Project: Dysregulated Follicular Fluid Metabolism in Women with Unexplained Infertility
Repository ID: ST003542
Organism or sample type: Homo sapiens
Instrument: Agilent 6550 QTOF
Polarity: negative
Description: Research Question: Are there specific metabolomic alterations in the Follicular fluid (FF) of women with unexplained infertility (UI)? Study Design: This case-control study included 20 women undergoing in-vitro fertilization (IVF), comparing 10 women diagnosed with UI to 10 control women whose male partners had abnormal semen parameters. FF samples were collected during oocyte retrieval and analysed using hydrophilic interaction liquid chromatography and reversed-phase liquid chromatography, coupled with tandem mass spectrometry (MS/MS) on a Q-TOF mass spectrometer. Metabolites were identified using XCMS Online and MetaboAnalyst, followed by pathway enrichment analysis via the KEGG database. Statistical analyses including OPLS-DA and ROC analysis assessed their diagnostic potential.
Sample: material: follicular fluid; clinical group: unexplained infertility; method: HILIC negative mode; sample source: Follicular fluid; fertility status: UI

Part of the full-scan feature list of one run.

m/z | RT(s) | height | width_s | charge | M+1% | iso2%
451.0105 | 750 | 1.1e3 | 6 | - | - | -
383.1529 | 751 | 1.1e4 | 26 | - | - | -
116.9952 | 751 | 3.3e3 | 129 | - | - | -
373.0773 | 751 | 3.2e3 | 7 | - | - | -
276.9931 | 751 | 1.9e3 | 34 | - | - | -
282.9942 | 751 | 1.9e3 | 27 | - | - | -
385.1605 | 751 | 1.6e3 | 31 | - | - | -
302.9908 | 751 | 1.5e3 | 93 | - | - | -
523.2963 | 751 | 1.4e3 | 36 | - | - | -
375.0023 | 751 | 1.2e3 | 15 | - | - | -
110.9752 | 751 | 1.1e3 | 50 | - | - | -
220.9854 | 752 | 2.8e3 | 108 | - | - | -
339.0029 | 752 | 1.7e3 | 56 | - | - | -
280.9972 | 752 | 1.7e3 | 37 | - | - | -
116.9273 | 752 | 1.7e3 | 104 | - | - | -
381.0020 | 752 | 1.3e3 | 16 | - | - | -
399.0080 | 752 | 1.1e3 | 45 | - | - | -
232.9881 | 754 | 2.4e3 | 8 | - | - | -
304.9936 | 754 | 2.0e3 | 64 | - | - | -
290.0869 | 754 | 1.9e3 | 27 | - | - | -
240.9897 | 754 | 1.7e3 | 25 | - | - | -
313.0036 | 754 | 1.3e3 | 19 | - | - | -
169.0124 | 755 | 3.5e3 | 92 | - | - | -
351.0034 | 755 | 2.2e3 | 66 | - | - | -
318.9992 | 755 | 2.1e3 | 102 | - | - | -
306.9994 | 755 | 2.0e3 | 90 | - | - | -
194.9890 | 755 | 1.9e3 | 123 | - | - | -
240.9929 | 755 | 1.9e3 | 48 | - | - | -
252.9923 | 755 | 1.8e3 | 57 | - | - | -
301.0007 | 755 | 1.7e3 | 39 | - | - | -
270.9817 | 755 | 1.4e3 | 17 | - | - | -
389.0065 | 755 | 1.4e3 | 9 | - | - | -
292.9947 | 755 | 1.4e3 | 25 | - | - | -
144.9933 | 755 | 1.2e3 | 15 | - | - | -
326.0277 | 755 | 1.1e3 | 34 | - | - | -
199.0006 | 756 | 3.0e3 | 44 | - | - | -
298.9986 | 756 | 2.0e3 | 34 | - | - | -
357.0006 | 756 | 1.7e3 | 48 | - | - | -
289.0012 | 756 | 1.4e3 | 33 | - | - | -
349.0009 | 756 | 1.3e3 | 26 | - | - | -
